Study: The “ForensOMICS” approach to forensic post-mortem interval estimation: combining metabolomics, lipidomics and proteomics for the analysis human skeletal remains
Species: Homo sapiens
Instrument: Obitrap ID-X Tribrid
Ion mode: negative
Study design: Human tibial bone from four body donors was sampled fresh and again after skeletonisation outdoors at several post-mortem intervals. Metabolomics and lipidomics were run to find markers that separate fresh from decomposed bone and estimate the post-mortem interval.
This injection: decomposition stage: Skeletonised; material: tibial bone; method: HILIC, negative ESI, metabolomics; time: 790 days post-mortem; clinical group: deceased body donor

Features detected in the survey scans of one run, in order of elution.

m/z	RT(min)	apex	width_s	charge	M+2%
570.385	2.79	6.2e4	5	-	-
374.290	2.79	5.0e4	5	-	-
543.366	2.79	4.9e4	10	-	-
561.377	2.79	4.5e4	6	-	-
392.255	2.79	4.4e4	8	-	-
395.242	2.79	4.2e4	5	-	-
456.343	2.79	3.1e4	8	-	-
983.561	2.79	2.9e4	6	-	-
513.327	2.79	2.7e4	4	-	-
519.369	2.79	2.5e4	6	-	-
628.405	2.79	2.3e4	4	-	-
993.590	2.80	9.4e4	4	1	-
553.394	2.80	7.0e4	5	1	-
489.321	2.80	4.5e4	12	-	-
1092.991	2.80	4.4e4	5	-	-
353.304	2.80	4.4e4	8	-	-
394.306	2.80	4.2e4	5	-	-
450.332	2.80	4.2e4	5	-	-
372.274	2.80	3.7e4	11	-	-
571.334	2.80	3.4e4	7	-	-
384.277	2.80	2.6e4	4	-	-
874.516	2.80	2.6e4	5	-	-
399.251	2.80	2.5e4	7	-	-
516.313	2.80	2.2e4	5	-	-
588.508	2.81	9.9e4	4	-	-
663.537	2.81	9.7e4	4	1	-
701.591	2.81	8.1e4	5	1	-
606.322	2.81	6.3e4	11	-	-
499.348	2.81	6.0e4	6	-	-
494.151	2.81	5.2e4	15	1	-
722.486	2.81	4.5e4	6	-	-
495.361	2.81	4.1e4	5	-	-
577.394	2.81	4.0e4	5	-	-
442.281	2.81	3.4e4	5	-	-
551.379	2.81	3.3e4	6	-	-
853.635	2.81	3.3e4	4	-	-
533.290	2.81	3.2e4	4	-	-
599.327	2.81	3.1e4	15	-	-
642.434	2.81	3.0e4	7	-	-
1113.016	2.81	3.0e4	4	-	-
718.363	2.81	3.0e4	14	-	-
397.306	2.81	2.8e4	7	-	-
619.352	2.81	2.6e4	12	-	-
553.278	2.81	2.6e4	5	-	-
584.215	2.81	2.6e4	5	-	-
877.660	2.81	2.5e4	10	-	-
364.261	2.81	2.5e4	4	-	-
498.914	2.81	2.5e4	27	-	-
638.448	2.81	2.4e4	4	-	-
373.239	2.81	2.2e4	5	-	-
582.878	2.82	9.7e4	41	-	-
648.368	2.82	9.2e4	15	-	-
452.860	2.82	9.2e4	18	-	-
594.852	2.82	9.1e4	12	-	-
596.401	2.82	8.5e4	5	-	-
1111.002	2.82	7.6e4	6	-	-
588.835	2.82	7.5e4	10	-	-
594.392	2.82	6.5e4	4	-	-
472.329	2.82	6.4e4	5	1	44
589.445	2.82	5.6e4	5	1	-
661.403	2.82	5.2e4	13	-	-
569.381	2.82	5.1e4	6	-	-
595.399	2.82	4.6e4	5	-	-
725.125	2.82	4.5e4	5	-	-
656.883	2.82	4.4e4	14	-	-
589.151	2.82	4.0e4	5	-	-
627.403	2.82	4.0e4	8	-	-
612.391	2.82	4.0e4	6	-	-
793.114	2.82	3.6e4	5	-	-
505.333	2.82	3.6e4	6	-	-
852.633	2.82	3.4e4	7	-	-
383.351	2.82	3.4e4	6	-	-
386.290	2.82	3.3e4	9	-	-
413.266	2.82	3.3e4	7	-	-
376.106	2.82	3.3e4	9	-	-
524.368	2.82	3.0e4	5	-	-
400.907	2.82	2.9e4	7	-	-
533.404	2.82	2.8e4	3	-	-
604.869	2.82	2.7e4	5	-	-
379.351	2.82	2.6e4	6	-	-
650.447	2.82	2.6e4	7	-	-
489.342	2.82	2.6e4	13	-	-
640.297	2.82	2.6e4	8	-	-
388.174	2.82	2.5e4	5	-	-
526.805	2.82	2.5e4	14	-	-
375.209	2.82	2.5e4	8	-	-
485.267	2.82	2.4e4	5	-	-
380.064	2.82	2.4e4	6	-	-
905.538	2.82	2.2e4	3	-	-
763.573	2.83	1.0e5	9	1	19
520.848	2.83	9.8e4	15	-	-
411.268	2.83	9.1e4	8	-	-
600.373	2.83	8.5e4	12	-	-
805.620	2.83	7.9e4	12	1	-
591.388	2.83	7.4e4	6	-	-
484.329	2.83	7.0e4	7	-	-
423.144	2.83	6.9e4	5	1	-
652.464	2.83	6.1e4	6	-	-
410.292	2.83	6.0e4	7	-	-
409.289	2.83	5.9e4	6	-	-
477.156	2.83	5.7e4	5	-	-
873.512	2.83	5.7e4	5	-	-
732.438	2.83	5.6e4	6	-	-
686.427	2.83	5.5e4	12	-	-
859.532	2.83	5.2e4	4	-	-
431.190	2.83	5.1e4	12	-	-
650.367	2.83	5.1e4	12	-	-
572.341	2.83	4.7e4	11	-	-
589.504	2.83	4.4e4	3	-	-
463.325	2.83	4.1e4	14	-	-
475.156	2.83	4.0e4	9	-	-
503.372	2.83	4.0e4	5	-	-
386.177	2.83	3.9e4	4	-	-
643.524	2.83	3.8e4	6	-	-
586.358	2.83	3.8e4	12	-	-
379.920	2.83	3.5e4	7	-	-
431.315	2.83	3.5e4	17	-	-
511.348	2.83	3.4e4	9	-	-
777.623	2.83	3.2e4	5	-	-
664.464	2.83	2.9e4	5	-	-
471.157	2.83	2.9e4	11	-	-
476.157	2.83	2.8e4	12	-	-
432.332	2.83	2.5e4	5	-	-
473.281	2.83	2.4e4	3	-	-
562.381	2.83	2.4e4	4	-	-
490.324	2.83	2.3e4	8	-	-
703.444	2.83	2.2e4	4	-	-
562.268	2.83	2.2e4	4	-	-
396.889	2.83	2.1e4	16	-	-
397.087	2.84	8.5e4	10	-	-
536.197	2.84	8.4e4	14	1	-
683.421	2.84	7.9e4	13	1	-
469.284	2.84	7.9e4	4	1	-
384.873	2.84	7.8e4	17	-	-
397.330	2.84	7.7e4	11	1	-
441.279	2.84	7.3e4	8	-	-
659.545	2.84	5.9e4	5	-	-
374.316	2.84	5.9e4	7	1	-
373.044	2.84	5.5e4	9	-	-
662.839	2.84	4.9e4	12	-	-
583.213	2.84	4.8e4	15	-	-
396.205	2.84	4.7e4	3	-	-
471.379	2.84	4.7e4	6	-	-
559.305	2.84	4.3e4	11	-	-
894.647	2.84	3.7e4	8	-	-
477.323	2.84	3.6e4	5	-	-
465.168	2.84	3.5e4	12	-	-
359.261	2.84	3.4e4	5	-	-
657.138	2.84	3.4e4	6	-	-
396.846	2.84	3.4e4	26	-	-
474.156	2.84	3.4e4	10	-	-
610.388	2.84	3.3e4	5	-	-
625.448	2.84	3.3e4	11	-	-
608.319	2.84	3.2e4	12	-	-
703.591	2.84	3.1e4	5	-	-
498.305	2.84	3.0e4	6	-	-
536.882	2.84	2.7e4	12	-	-
372.900	2.84	2.7e4	7	-	-
637.452	2.84	2.5e4	5	-	-
388.305	2.84	2.3e4	4	-	-
736.374	2.84	2.2e4	12	-	-
532.822	2.85	4.3e4	6	-	-
713.472	2.85	3.2e4	14	-	-
439.352	2.86	6.3e4	14	1	-
470.358	2.86	5.4e4	5	-	-
377.294	2.86	4.5e4	10	-	-
592.391	2.86	3.5e4	6	-	-
468.895	2.86	3.5e4	13	-	-
586.325	2.86	3.4e4	14	-	-
669.454	2.86	3.2e4	10	-	-
460.329	2.86	2.9e4	3	-	-
441.332	2.86	2.4e4	7	-	-
385.937	2.86	2.4e4	19	-	-
681.505	2.86	2.3e4	7	-	-
527.288	2.87	1.0e5	11	1	-
567.410	2.87	6.8e4	7	1	-
446.305	2.87	6.8e4	5	1	-
775.180	2.87	6.8e4	5	-	-
618.351	2.87	6.2e4	13	-	-
641.512	2.87	5.8e4	5	1	-
404.290	2.87	5.6e4	11	-	-
376.295	2.87	5.2e4	6	-	-
1103.014	2.87	4.9e4	5	-	-
375.256	2.87	4.1e4	9	-	-
400.146	2.87	3.7e4	5	-	-
653.466	2.87	3.6e4	9	-	-
607.324	2.87	2.9e4	14	-	-
807.427	2.87	2.8e4	13	-	-
777.179	2.87	2.8e4	6	-	-
367.320	2.87	2.7e4	9	-	-
391.250	2.87	2.6e4	8	-	-
513.173	2.87	2.4e4	12	-	-
772.483	2.88	7.7e4	13	1	42
685.560	2.88	7.6e4	5	-	-
361.269	2.88	6.8e4	6	-	-
422.111	2.88	6.5e4	12	-	-
467.302	2.88	6.0e4	10	-	-
469.127	2.88	5.7e4	15	-	-
547.179	2.88	4.1e4	8	-	-
689.391	2.88	3.2e4	14	1	-
